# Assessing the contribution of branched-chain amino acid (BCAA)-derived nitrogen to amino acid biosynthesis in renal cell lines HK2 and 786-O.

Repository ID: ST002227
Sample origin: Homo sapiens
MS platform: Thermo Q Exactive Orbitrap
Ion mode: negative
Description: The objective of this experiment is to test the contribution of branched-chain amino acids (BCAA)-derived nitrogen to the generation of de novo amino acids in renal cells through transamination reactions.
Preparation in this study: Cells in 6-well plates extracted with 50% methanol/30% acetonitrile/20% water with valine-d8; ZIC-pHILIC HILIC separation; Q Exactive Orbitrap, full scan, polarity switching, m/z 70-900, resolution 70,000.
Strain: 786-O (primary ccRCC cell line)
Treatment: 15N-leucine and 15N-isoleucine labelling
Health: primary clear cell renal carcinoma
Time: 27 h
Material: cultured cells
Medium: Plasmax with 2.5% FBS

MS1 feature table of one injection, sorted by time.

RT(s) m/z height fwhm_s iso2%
101 291.181 2.5e5 6 -
101 239.092 2.4e5 14 -
101 288.987 2.3e5 8 -
101 213.113 2.2e5 18 -
101 269.103 2.0e5 17 -
101 283.118 1.9e5 22 -
101 253.108 1.6e5 13 -
101 221.049 1.3e5 5 -
101 453.233 1.1e5 6 -
103 241.084 6.7e5 6 -
103 227.092 5.6e5 9 -
103 257.103 4.9e5 12 -
103 281.160 4.5e5 6 -
103 417.212 4.5e5 6 -
103 427.218 3.8e5 8 -
103 153.022 3.7e5 8 -
103 205.108 3.1e5 9 -
103 187.133 2.2e5 10 -
103 256.155 2.2e5 6 -
103 286.166 2.1e5 8 -
103 514.324 1.9e5 8 -
103 387.166 1.6e5 18 -
103 271.191 1.4e5 5 -
103 271.082 1.4e5 12 -
103 153.092 1.1e5 18 -
104 214.144 8.8e5 6 -
104 102.056 7.3e5 10 -
104 313.249 7.0e5 6 -
104 213.077 6.3e5 9 -
104 243.087 5.7e5 9 -
104 383.192 5.1e5 5 -
104 317.091 4.6e5 5 -
104 317.124 4.5e5 6 -
104 271.118 4.1e5 14 -
104 287.113 3.8e5 10 -
104 206.033 3.8e5 6 -
104 183.102 3.6e5 8 -
104 301.129 3.4e5 13 -
104 237.134 3.2e5 6 -
104 235.007 3.2e5 9 -
104 285.134 3.0e5 25 -
104 257.139 2.9e5 22 -
104 233.914 2.8e5 6 -
104 211.097 2.7e5 9 -
104 271.155 2.7e5 20 -
104 197.081 2.7e5 13 -
104 331.176 2.6e5 9 -
104 167.071 2.5e5 9 -
104 333.155 2.4e5 6 -
104 249.134 2.4e5 5 -
104 303.108 2.1e5 5 -
104 353.145 2.0e5 5 -
104 223.028 2.0e5 30 -
104 275.150 1.8e5 10 -
104 289.093 1.8e5 5 -
104 214.108 1.7e5 9 -
104 285.098 1.6e5 18 -
104 423.190 1.5e5 15 -
104 99.045 1.5e5 64 -
104 355.176 1.4e5 19 -
104 225.076 1.4e5 8 -
104 195.033 1.2e5 18 -
104 329.124 1.1e5 13 -
105 231.087 1.0e6 8 -
105 524.166 9.8e5 5 -
105 301.165 9.5e5 6 -
105 262.129 9.2e5 5 -
105 192.066 9.0e5 5 -
105 259.118 9.0e5 8 -
105 287.150 8.9e5 5 -
105 190.054 8.6e5 5 -
105 201.076 8.6e5 9 -
105 285.218 7.7e5 5 -
105 199.061 7.3e5 8 -
105 159.066 7.3e5 6 -
105 273.134 7.3e5 6 -
105 247.118 6.6e5 5 -
105 216.044 6.5e5 6 -
105 290.161 6.3e5 5 -
105 521.032 6.2e5 4 -
105 243.160 5.8e5 5 -
105 243.123 5.8e5 9 -
105 215.128 5.8e5 6 -
105 162.894 5.2e5 6 -
105 339.165 5.2e5 5 -
105 143.071 5.1e5 6 -
105 251.113 5.1e5 4 -
105 375.166 5.0e5 5 -
105 241.144 5.0e5 6 -
105 125.061 4.9e5 5 -
105 188.092 4.9e5 9 -
105 229.071 4.8e5 9 -
105 347.134 4.8e5 5 -
105 227.103 4.7e5 5 -
105 228.135 4.6e5 5 -
105 289.129 4.6e5 8 -
105 120.901 4.2e5 6 -
105 229.144 3.8e5 6 -
105 273.065 3.8e5 6 -
105 215.056 3.8e5 10 -
105 275.113 3.8e5 6 -
105 259.082 3.7e5 9 -
105 187.097 3.7e5 13 -
105 233.102 3.6e5 6 -
105 203.092 3.5e5 8 -
105 403.197 3.4e5 5 -
105 478.175 3.4e5 5 -
105 217.071 3.3e5 10 -
105 227.129 3.2e5 8 -
105 255.123 3.1e5 23 -
105 345.155 3.1e5 6 -
105 200.129 2.9e5 4 -
105 475.041 2.9e5 6 -
105 303.145 2.9e5 6 -
105 103.040 2.8e5 9 -
105 245.139 2.6e5 14 -
105 320.171 2.5e5 5 -
105 173.081 2.4e5 9 -
105 317.160 2.3e5 12 -
105 164.035 2.3e5 16 -
105 215.103 2.2e5 6 -
105 231.917 2.2e5 5 -
105 181.018 2.2e5 6 -
105 169.050 2.1e5 13 -
105 83.050 2.1e5 13 -
105 209.045 2.1e5 5 -
105 127.040 2.1e5 14 -
105 259.155 2.1e5 6 -
105 131.071 2.0e5 5 -
105 178.051 2.0e5 5 -
105 170.082 1.9e5 9 -
105 277.904 1.9e5 5 -
105 258.134 1.9e5 9 -
105 274.166 1.7e5 5 -
105 161.082 1.5e5 6 -
105 111.045 1.5e5 11 -
105 277.129 1.5e5 8 -
105 272.150 1.4e5 8 -
105 285.170 1.4e5 19 -
105 397.171 1.4e5 6 -
105 141.055 1.4e5 29 -
105 257.066 1.2e5 8 -
105 230.103 1.2e5 8 -
105 216.087 1.2e5 14 -
106 476.229 7.1e5 4 -
106 184.079 4.9e5 5 -
106 160.897 4.7e5 11 -
106 253.028 4.6e5 9 -
106 473.096 4.3e5 4 -
106 185.045 3.3e5 13 -
106 172.098 3.1e5 9 -
106 205.064 3.0e5 6 -
106 207.087 3.0e5 6 -
106 212.005 3.0e5 24 -
106 212.988 2.5e5 9 -
106 244.118 2.4e5 10 -
106 201.088 2.2e5 8 -
106 155.071 1.9e5 15 -
106 245.066 1.9e5 8 -
106 193.017 1.9e5 11 -
106 242.103 1.5e5 18 -
106 112.985 1.5e5 16 -
106 165.022 1.4e5 5 -
106 184.061 1.4e5 8 -
106 286.129 1.0e5 9 -
108 355.135 9.4e5 5 -
108 173.045 8.0e5 13 -
108 352.002 5.2e5 10 -
108 196.010 4.7e5 25 -
108 219.087 3.2e5 11 -
108 353.048 3.1e5 26 -
108 176.038 2.8e5 6 -
108 357.047 2.6e5 6 -
108 148.952 2.0e5 24 -
108 242.964 1.8e5 9 -
108 113.061 1.5e5 23 -
108 276.145 1.4e5 5 -
108 140.071 1.4e5 21 -
108 147.066 1.1e5 9 -
108 391.219 9.4e4 5 -
109 125.900 4.9e5 8 -
109 144.066 3.7e5 9 -
109 165.019 3.0e5 24 -
109 224.023 2.6e5 10 -
109 169.098 2.6e5 19 -
109 225.160 2.4e5 21 -
109 450.130 2.4e5 8 -
109 176.817 2.0e5 54 -
109 400.120 1.7e5 5 -
109 147.030 1.6e5 13 -
109 180.813 1.6e5 26 -
109 247.082 1.4e5 10 -
109 126.905 9.5e4 20 -
109 183.102 9.5e4 6 -
110 90.971 8.1e5 19 -
110 84.009 5.0e5 90 -
110 560.061 3.7e5 10 30
110 516.052 3.1e5 11 -
110 402.193 2.2e5 7 -
110 468.096 1.5e5 7 -
110 468.142 1.4e5 7 -
110 194.033 1.1e5 7 -
111 234.041 7.5e5 10 -
111 440.054 6.7e5 11 -
111 195.048 4.2e5 9 -
111 281.098 2.7e5 10 -
111 576.056 2.1e5 11 -
111 279.026 2.0e5 13 -
111 389.105 1.8e5 5 -
111 404.138 1.5e5 7 -
111 94.993 1.5e5 13 -
111 322.077 1.1e5 6 -
113 278.031 4.7e5 10 -
113 96.969 4.1e5 18 -
113 79.956 4.0e5 13 -
113 178.815 3.1e5 58 -
113 437.214 2.8e5 6 -
113 256.049 2.3e5 7 -
113 300.013 1.6e5 11 -
113 445.991 1.6e5 8 -
113 457.186 1.6e5 9 -
113 518.030 1.3e5 9 -
113 442.050 1.3e5 10 -
113 628.125 1.3e5 5 -
113 468.084 1.0e5 10 -
113 451.080 9.8e4 6 -
114 516.034 3.0e5 13 -
114 93.046 1.9e5 6 -
114 130.051 1.8e5 15 -
114 456.032 1.4e5 10 -
114 268.017 1.3e5 7 -
114 142.051 1.1e5 15 -
114 544.083 9.9e4 6 -
114 332.092 8.5e4 5 -
115 125.900 3.6e5 10 -
115 169.027 2.8e5 8 -
115 343.072 1.9e5 9 -
115 99.926 1.4e5 20 -
115 128.035 1.2e5 21 -
115 441.057 1.1e5 8 -
116 170.996 2.3e5 20 -
116 160.061 1.1e5 10 -
118 172.957 8.8e5 14 -
118 116.928 5.5e5 46 -
118 194.905 4.9e5 11 -
118 154.947 1.9e5 11 -
118 353.998 1.5e5 6 -
118 132.923 1.3e5 16 -
118 195.905 1.2e5 6 -
118 140.919 1.0e5 13 -
118 173.957 9.0e4 9 -
118 142.917 8.6e4 13 -
119 227.982 3.2e5 18 -
119 368.932 1.6e5 10 -
119 370.930 1.5e5 13 -
119 156.943 1.4e5 18 -
119 307.993 1.3e5 18 -
119 115.920 9.4e4 19 -
119 78.919 9.3e4 25 -
119 114.056 9.0e4 19 -
119 187.007 8.7e4 10 -
120 172.991 4.9e5 18 -
120 98.956 4.3e5 13 -
120 134.975 3.1e5 10 -
120 264.933 2.6e5 24 -
120 141.923 1.6e5 21 -
120 162.960 1.6e5 40 -
120 232.924 1.3e5 8 -
120 224.894 1.2e5 18 -
120 222.764 1.1e5 28 -
120 80.917 1.0e5 15 -
120 92.025 8.6e4 20 -
122 112.937 4.2e5 21 -
122 182.995 1.8e5 21 -
122 174.981 1.2e5 11 -
122 170.028 1.2e5 14 -
122 384.927 9.1e4 19 -
123 184.991 1.8e5 23 -
123 137.024 1.6e5 30 -
123 249.170 1.2e5 95 -
123 386.925 1.1e5 20 -
124 204.124 2.8e5 26 -
124 291.998 2.2e5 20 -
124 308.929 1.3e5 22 -
124 222.897 9.6e4 11 -
125 139.007 4.0e5 15 -
125 76.987 2.9e5 21 -
125 367.997 2.7e5 20 -
125 199.951 1.5e5 15 -
125 413.093 1.4e5 15 -
125 169.976 1.1e5 15 -
125 213.026 9.3e4 11 -
127 134.975 3.5e5 19 -
127 125.900 3.1e5 16 -
127 79.956 1.9e5 5 -
127 110.974 1.6e5 16 -
127 106.981 1.4e5 26 -
127 432.971 1.3e5 16 -
127 228.160 1.3e5 12 -
127 75.994 8.7e4 20 -
127 294.903 8.6e4 11 -
128 138.019 5.7e5 118 -
128 105.955 5.0e5 14 -
128 77.006 4.9e5 24 -
128 153.005 1.8e5 21 -
128 143.961 1.5e5 11 -
128 229.038 1.5e5 17 -
128 310.927 1.5e5 24 -
128 183.987 1.1e5 16 -
128 247.867 9.0e4 10 -
128 146.950 8.8e4 10 -
128 248.938 8.8e4 18 -
129 121.029 8.3e5 54 -
129 448.966 2.4e5 10 -
129 135.012 2.2e5 11 -
129 450.962 1.2e5 12 -
129 436.104 1.2e5 10 -
129 374.964 1.1e5 6 -
129 199.028 9.5e4 9 -
129 154.942 9.3e4 12 -
130 80.965 2.9e5 25 -
130 372.968 2.1e5 10 -
130 151.964 1.0e5 24 -
130 213.186 8.6e4 12 -
132 194.040 3.0e5 14 -
132 185.012 2.7e5 36 -
132 79.956 2.4e5 12 -
132 93.046 1.6e5 12 -
132 468.085 1.1e5 9 -
132 188.953 9.7e4 12 -
133 368.014 7.6e5 11 -
133 194.041 2.7e5 11 -
133 256.049 1.5e5 15 -
133 117.997 1.5e5 16 -
133 517.051 1.2e5 17 -
133 389.105 1.2e5 12 -
133 197.048 1.2e5 12 -
133 151.007 1.1e5 19 -
133 219.164 1.0e5 42 -
134 213.012 4.7e5 15 -
134 557.043 1.0e5 14 -
135 411.087 7.2e5 11 -
135 114.936 2.9e5 15 -
135 451.080 1.1e5 11 -
135 628.125 9.4e4 10 -
136 445.991 8.9e4 10 -
138 162.903 3.9e5 26 -
138 125.900 3.2e5 11 -
138 164.899 2.5e5 25 -
139 80.965 3.5e5 9 -
139 279.026 1.6e5 22 -
139 219.186 1.0e5 15 -
140 340.006 2.3e5 44 -
140 244.170 1.0e5 14 -
140 155.107 9.0e4 7 -
143 125.900 3.0e5 7 -
143 203.834 1.9e5 31 -
143 318.024 1.2e5 29 -
143 198.865 1.2e5 20 -
143 166.957 1.1e5 19 -
143 445.970 1.0e5 22 -
144 114.936 5.7e5 9 -
144 196.866 5.0e5 29 -
144 205.832 2.2e5 32 -
144 405.977 1.5e5 42 -
144 249.781 1.0e5 10 -
145 194.868 5.5e5 25 -
145 228.931 1.7e5 20 -
146 134.975 2.2e5 11 -
146 93.019 8.8e4 6 -
146 207.830 8.8e4 14 -
148 212.834 4.1e5 20 -
148 214.832 4.1e5 26 -
148 88.040 9.6e4 15 -
149 122.967 1.2e5 31 -
149 188.939 1.1e5 12 -
149 75.007 8.6e4 12 -
150 124.991 5.9e5 24 -
150 293.175 3.7e5 22 -
150 216.830 1.5e5 87 -
150 137.001 1.0e5 20 -
151 135.971 2.0e5 26 -
151 205.867 1.9e5 7 -
151 180.046 1.4e5 14 -
151 130.931 1.3e5 10 -
153 436.104 1.0e6 5 -
153 341.280 7.1e5 9 -
153 154.087 5.7e5 10 -
153 116.934 5.3e5 14 -
153 231.019 4.3e5 7 -
153 283.264 3.7e5 16 -
153 199.061 3.4e5 6 -
153 374.964 3.3e5 4 -
153 281.248 3.2e5 14 -
153 125.900 2.7e5 14 -
153 222.903 2.1e5 4 -
153 219.044 2.1e5 5 -
153 383.192 2.0e5 6 -
153 227.201 1.4e5 25 -
153 256.236 1.2e5 16 -
